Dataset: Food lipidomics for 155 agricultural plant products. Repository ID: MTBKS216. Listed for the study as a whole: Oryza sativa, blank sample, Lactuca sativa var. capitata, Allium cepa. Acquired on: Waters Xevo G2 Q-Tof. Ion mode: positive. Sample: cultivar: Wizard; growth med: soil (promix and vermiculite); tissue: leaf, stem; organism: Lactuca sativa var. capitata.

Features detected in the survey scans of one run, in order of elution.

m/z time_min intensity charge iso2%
338.339 11.79 4.2e2 - -
714.518 11.80 6.1e2 - -
188.954 11.80 7.8e2 - -
151.120 11.80 4.2e2 - -
167.033 11.81 3.8e2 - -
129.100 11.81 3.9e2 - -
147.925 11.81 3.0e2 - -
279.157 11.82 3.7e2 - -
968.933 11.82 3.5e2 - -
714.510 11.82 9.6e2 - -
688.494 11.84 6.1e2 1 -
872.567 11.84 4.6e2 - -
713.486 11.84 3.1e2 - -
183.149 11.84 3.2e2 - -
207.160 11.84 4.8e2 - -
712.469 11.85 1.1e3 - -
873.597 11.85 5.2e2 - -
155.118 11.85 3.1e2 - -
717.450 11.85 3.6e2 - -
327.075 11.86 3.6e2 - -
893.540 11.86 3.7e2 - -
130.051 11.86 3.2e2 - -
149.025 11.87 7.7e2 - -
209.080 11.87 3.5e2 - -
188.958 11.87 9.1e2 - -
170.131 11.88 8.2e2 - -
758.566 11.88 4.9e2 - -
715.504 11.88 4.0e2 - -
689.481 11.88 3.9e2 - -
139.121 11.88 3.7e2 - -
129.102 11.89 6.7e2 - -
129.099 11.90 5.4e2 - -
190.957 11.90 1.2e3 - -
759.575 11.90 4.8e2 - -
151.123 11.90 4.0e2 - -
198.162 11.90 3.3e2 - -
871.569 11.90 7.9e2 - -
695.462 11.91 7.5e2 - -
688.494 11.91 4.2e2 - -
717.453 11.92 3.1e2 - -
893.557 11.92 5.5e2 - -
536.421 11.92 4.1e2 - -
207.158 11.92 3.9e2 - -
872.575 11.93 4.9e2 1 -
691.497 11.93 3.2e2 - -
188.962 11.93 6.4e2 - -
279.165 11.93 4.4e2 - -
183.148 11.93 6.4e2 - -
279.156 11.94 5.6e2 - -
391.280 11.94 1.3e3 1 -
713.491 11.94 8.2e2 - -
575.508 11.94 4.7e2 - -
188.958 11.95 8.4e2 - -
691.523 11.95 4.9e2 - -
155.113 11.95 3.4e2 - -
716.518 11.95 3.4e2 - -
893.546 11.96 4.4e2 - -
715.502 11.96 3.1e2 - -
688.501 11.96 3.4e2 - -
128.106 11.96 3.3e2 - -
169.134 11.97 6.3e2 - -
199.171 11.97 3.1e2 - -
690.512 11.97 8.7e2 - -
131.105 11.98 3.2e2 - -
872.567 11.99 3.5e2 - -
149.931 11.99 1.1e3 - -
872.588 11.99 8.0e2 - -
156.128 11.99 4.7e2 - -
125.107 11.99 3.8e2 - -
690.500 12.00 8.8e2 - -
392.296 12.00 4.2e2 - -
715.510 12.00 4.8e2 - -
207.161 12.00 3.2e2 - -
156.111 12.00 4.3e2 - -
536.434 12.01 7.2e2 - -
199.175 12.01 3.3e2 - -
714.504 12.02 1.0e3 - -
171.148 12.02 3.9e2 - -
170.129 12.03 1.1e3 - -
894.535 12.03 3.7e2 - -
695.455 12.03 3.1e2 - -
758.564 12.03 3.0e2 - -
129.102 12.03 3.6e2 - -
190.958 12.04 8.6e2 - -
691.504 12.04 4.0e2 - -
714.470 12.04 4.3e2 - -
413.258 12.04 3.6e2 - -
535.424 12.04 3.1e2 - -
392.290 12.05 3.8e2 - -
714.515 12.06 9.2e2 - -
712.479 12.06 5.0e2 - -
139.124 12.06 3.1e2 - -
695.478 12.06 3.0e2 - -
893.546 12.07 5.8e2 - -
698.495 12.07 3.4e2 - -
715.513 12.07 3.7e2 - -
199.167 12.07 3.6e2 - -
690.519 12.08 5.5e2 - -
279.157 12.09 4.4e2 - -
111.092 12.09 3.2e2 - -
893.557 12.09 3.5e2 - -
156.111 12.09 3.1e2 - -
893.515 12.09 3.3e2 - -
575.499 12.10 5.6e2 - -
688.492 12.10 4.1e2 - -
894.553 12.10 4.1e2 - -
894.532 12.11 4.1e2 - -
139.119 12.11 4.7e2 - -
151.123 12.11 4.3e2 - -
391.285 12.12 1.5e3 - -
241.205 12.12 5.4e2 - -
948.920 12.12 4.1e2 - -
714.501 12.13 7.4e2 - -
871.579 12.13 7.2e2 - -
919.901 12.13 4.0e2 - -
717.452 12.14 3.2e2 - -
149.022 12.14 8.0e2 - -
170.129 12.15 9.1e2 - -
698.475 12.15 3.1e2 - -
169.134 12.15 7.0e2 - -
712.508 12.15 5.7e2 - -
129.101 12.15 4.3e2 - -
697.474 12.15 3.3e2 - -
209.079 12.15 4.7e2 - -
780.546 12.16 3.4e2 - -
714.516 12.17 6.5e2 1 -
872.592 12.17 4.9e2 - -
190.960 12.17 7.9e2 - -
715.458 12.17 4.2e2 - -
688.488 12.17 3.8e2 - -
713.493 12.18 6.7e2 - -
171.148 12.18 3.8e2 - -
139.123 12.18 3.6e2 - -
338.340 12.18 5.8e2 - -
392.287 12.20 5.8e2 - -
872.569 12.20 4.6e2 - -
199.167 12.20 3.2e2 - -
712.490 12.20 8.0e2 - -
758.560 12.20 3.3e2 - -
207.162 12.21 5.3e2 - -
871.588 12.21 8.1e2 - -
129.106 12.21 4.0e2 - -
893.553 12.22 6.6e2 1 -
715.509 12.22 4.0e2 - -
207.156 12.22 3.2e2 - -
892.530 12.22 3.0e2 - -
149.026 12.23 5.1e2 - -
536.434 12.23 4.9e2 - -
714.503 12.23 8.0e2 - -
199.163 12.24 6.3e2 - -
871.552 12.24 5.2e2 - -
139.123 12.25 3.8e2 - -
170.130 12.26 1.3e3 - -
712.489 12.26 7.5e2 - -
167.032 12.26 5.9e2 - -
125.104 12.26 4.4e2 - -
537.446 12.26 3.3e2 - -
695.463 12.26 3.3e2 - -
690.513 12.26 7.0e2 1 -
188.955 12.27 1.1e3 - -
125.110 12.27 4.0e2 - -
279.160 12.28 4.4e2 - -
872.584 12.29 5.8e2 - -
695.437 12.29 3.9e2 - -
198.156 12.29 3.6e2 - -
949.904 12.29 3.6e2 - -
536.424 12.29 3.9e2 - -
169.127 12.29 3.8e2 - -
171.145 12.30 4.4e2 - -
450.346 12.30 3.0e2 - -
695.463 12.31 5.7e2 1 -
241.202 12.31 5.4e2 - -
713.479 12.31 4.8e2 - -
758.564 12.31 3.0e2 - -
199.168 12.32 4.4e2 - -
190.961 12.32 7.5e2 - -
536.435 12.32 3.5e2 - -
128.107 12.32 3.5e2 - -
688.493 12.33 3.9e2 - -
575.505 12.33 3.4e2 - -
171.151 12.33 3.3e2 - -
169.132 12.34 5.1e2 - -
190.956 12.35 9.4e2 - -
690.510 12.35 8.0e2 - -
118.086 12.35 3.1e2 - -
782.563 12.35 3.0e2 - -
139.121 12.35 3.8e2 - -
760.568 12.36 3.7e2 - -
392.293 12.36 3.3e2 - -
893.552 12.36 3.8e2 - -
151.126 12.36 3.1e2 - -
188.958 12.38 1.2e3 - -
871.566 12.38 8.4e2 - -
279.157 12.38 3.4e2 - -
147.931 12.38 1.3e3 - -
695.475 12.38 3.3e2 - -
688.494 12.39 3.6e2 - -
756.560 12.39 3.1e2 - -
149.027 12.39 5.2e2 - -
241.205 12.39 3.8e2 - -
536.446 12.40 3.7e2 - -
871.600 12.40 3.4e2 - -
690.508 12.40 9.9e2 - -
894.558 12.40 3.1e2 - -
169.134 12.41 6.4e2 - -
758.574 12.41 3.3e2 - -
715.507 12.42 4.7e2 - -
712.492 12.42 6.5e2 1 -
158.153 12.42 3.9e2 - -
892.526 12.42 3.3e2 - -
128.105 12.43 3.2e2 - -
716.510 12.43 3.0e2 - -
690.514 12.43 8.0e2 - -
111.091 12.44 3.8e2 - -
719.457 12.44 3.1e2 - -
713.487 12.45 3.6e2 - -
536.442 12.45 3.3e2 - -
714.499 12.45 8.6e2 - -
209.070 12.45 4.9e2 - -
183.147 12.45 3.3e2 - -
171.150 12.45 3.1e2 - -
149.024 12.46 7.1e2 - -
695.468 12.46 6.1e2 - -
413.272 12.46 4.7e2 - -
688.495 12.47 5.0e2 - -
151.121 12.47 3.2e2 - -
338.340 12.47 3.1e2 - -
713.497 12.47 4.1e2 - -
872.586 12.47 3.4e2 - -
241.206 12.47 3.2e2 - -
712.496 12.48 4.7e2 - -
207.166 12.48 4.7e2 - -
137.108 12.48 3.1e2 - -
719.474 12.48 4.0e2 - -
128.109 12.48 3.6e2 - -
690.499 12.48 9.3e2 - -
712.484 12.48 7.0e2 - -
183.152 12.48 3.3e2 - -
714.525 12.49 3.6e2 - -
575.496 12.49 3.4e2 - -
190.958 12.49 1.2e3 - -
758.551 12.50 4.1e2 - -
695.455 12.50 3.7e2 - -
149.931 12.50 1.5e3 - -
129.099 12.51 3.3e2 - -
391.284 12.52 1.5e3 1 -
279.163 12.52 3.5e2 - -
199.170 12.52 3.3e2 - -
537.445 12.52 3.2e2 - -
171.148 12.53 5.2e2 - -
720.443 12.53 3.6e2 - -
690.508 12.53 9.5e2 - -
689.485 12.54 4.2e2 - -
155.118 12.54 3.3e2 - -
695.465 12.54 3.9e2 - -
715.515 12.55 5.4e2 1 -
691.474 12.55 4.2e2 - -
719.462 12.55 4.1e2 - -
893.525 12.55 3.0e2 - -
688.495 12.57 3.8e2 - -
151.123 12.57 3.2e2 - -
712.485 12.58 5.8e2 - -
872.571 12.58 4.3e2 - -
188.957 12.59 7.4e2 - -
169.134 12.59 6.7e2 - -
894.528 12.60 3.4e2 - -
871.558 12.60 5.3e2 - -
190.959 12.61 7.3e2 - -
183.148 12.61 4.4e2 - -
392.283 12.61 3.2e2 - -
149.023 12.62 6.2e2 - -
169.130 12.62 5.5e2 - -
712.480 12.62 6.8e2 - -
129.099 12.63 4.4e2 - -
170.128 12.64 1.4e3 - -
715.518 12.64 4.6e2 - -
872.583 12.64 4.0e2 - -
207.157 12.65 4.1e2 - -
151.124 12.65 3.6e2 - -
712.495 12.65 8.3e2 - -
129.104 12.66 3.4e2 - -
167.032 12.67 4.1e2 - -
719.463 12.67 3.9e2 - -
391.281 12.68 1.0e3 - -
756.568 12.68 7.5e2 - -
715.485 12.68 3.8e2 - -
128.102 12.68 4.7e2 - -
575.504 12.68 3.4e2 - -
691.521 12.69 4.0e2 - -
696.466 12.69 3.6e2 - -
279.154 12.69 3.1e2 - -
693.442 12.69 4.1e2 - -
712.503 12.70 1.1e3 1 -
413.270 12.70 4.5e2 - -
688.496 12.70 7.0e2 - -
691.501 12.70 5.3e2 - -
169.130 12.72 4.1e2 - -
183.153 12.72 3.1e2 - -
695.456 12.73 7.2e2 1 -
717.446 12.73 3.8e2 - -
207.161 12.73 5.3e2 - -
719.464 12.73 4.6e2 - -
713.515 12.74 4.8e2 - -
673.487 12.75 5.2e2 - -
139.126 12.75 4.1e2 - -
188.957 12.75 9.5e2 - -
170.126 12.75 8.5e2 - -
713.478 12.75 4.2e2 - -
183.143 12.76 4.9e2 - -
171.149 12.76 4.9e2 - -
673.474 12.76 4.1e2 - -
129.103 12.76 3.9e2 - -
575.482 12.76 3.5e2 - -
149.022 12.78 6.9e2 - -
715.512 12.78 6.6e2 - -
575.505 12.78 4.5e2 - -
186.040 12.78 3.2e2 - -
712.489 12.78 1.5e3 1 -
391.283 12.79 3.8e2 - -
125.107 12.79 3.2e2 - -
697.471 12.79 3.1e2 - -
695.461 12.80 6.3e2 - -
691.507 12.80 6.7e2 1 -
695.452 12.81 6.1e2 - -
190.958 12.81 1.0e3 - -
156.077 12.81 3.7e2 - -
710.478 12.82 4.3e2 - -
716.512 12.82 4.2e2 - -
188.960 12.82 9.8e2 - -
712.496 12.82 9.7e2 - -
710.489 12.82 4.3e2 - -
692.524 12.82 4.0e2 - -
673.482 12.82 3.0e2 - -
688.492 12.83 5.7e2 - -
171.145 12.83 3.1e2 - -
715.524 12.84 5.6e2 - -
190.956 12.86 6.3e2 - -
871.570 12.86 1.5e3 - -
149.936 12.87 5.9e2 - -
713.491 12.87 4.2e2 - -
716.530 12.88 3.4e2 - -
186.041 12.88 3.2e2 - -
575.502 12.89 4.9e2 - -
125.108 12.89 3.4e2 - -
688.479 12.90 6.2e2 - -
147.935 12.90 7.8e2 - -
715.512 12.91 4.1e2 - -
712.488 12.91 8.4e2 - -
186.046 12.91 6.8e2 - -
147.927 12.91 5.5e2 - -
169.132 12.92 3.2e2 - -
1270.685 12.93 5.3e2 - -
1276.033 12.93 5.0e2 - -
171.147 12.93 5.0e2 - -
688.500 12.93 4.1e2 - -
710.491 12.93 3.6e2 - -
691.509 12.94 4.0e2 - -
1281.715 12.94 4.1e2 - -
170.135 12.95 4.4e2 - -
715.508 12.95 3.4e2 - -
169.136 12.95 3.4e2 - -
190.960 12.95 7.3e2 - -
149.025 12.95 3.4e2 - -
149.931 12.96 1.4e3 - -
170.132 12.96 5.1e2 - -
140.006 12.96 3.4e2 - -
1271.034 12.97 3.3e2 - -
1275.727 12.97 3.1e2 - -
170.129 12.98 6.1e2 - -
144.988 12.98 4.1e2 - -
1275.375 12.99 3.9e2 1 -
147.930 12.99 9.4e2 - -
712.483 12.99 5.8e2 - -
200.061 13.00 5.8e2 - -
1276.048 13.00 4.6e2 - -
190.958 13.00 8.1e2 - -
167.013 13.01 3.3e2 - -
118.088 13.01 3.3e2 - -
713.452 13.02 3.9e2 - -
1275.700 13.02 4.5e2 - -
714.513 13.02 7.4e2 - -
181.030 13.03 3.2e2 - -
1276.036 13.04 5.7e2 - -
147.935 13.05 8.6e2 - -
712.473 13.05 5.0e2 - -
957.028 13.05 3.3e2 - -
188.963 13.05 7.9e2 - -
147.932 13.05 9.5e2 - -
186.046 13.06 5.4e2 - -
1276.385 13.06 3.6e2 - -
188.958 13.06 6.2e2 - -
690.509 13.07 4.6e2 - -
118.085 13.08 3.9e2 - -
241.203 13.09 3.2e2 - -
129.108 13.09 3.0e2 - -
170.131 13.09 4.8e2 - -
171.156 13.10 3.1e2 - -
170.133 13.11 4.1e2 - -
712.489 13.11 3.5e2 1 -
714.497 13.12 7.0e2 - -
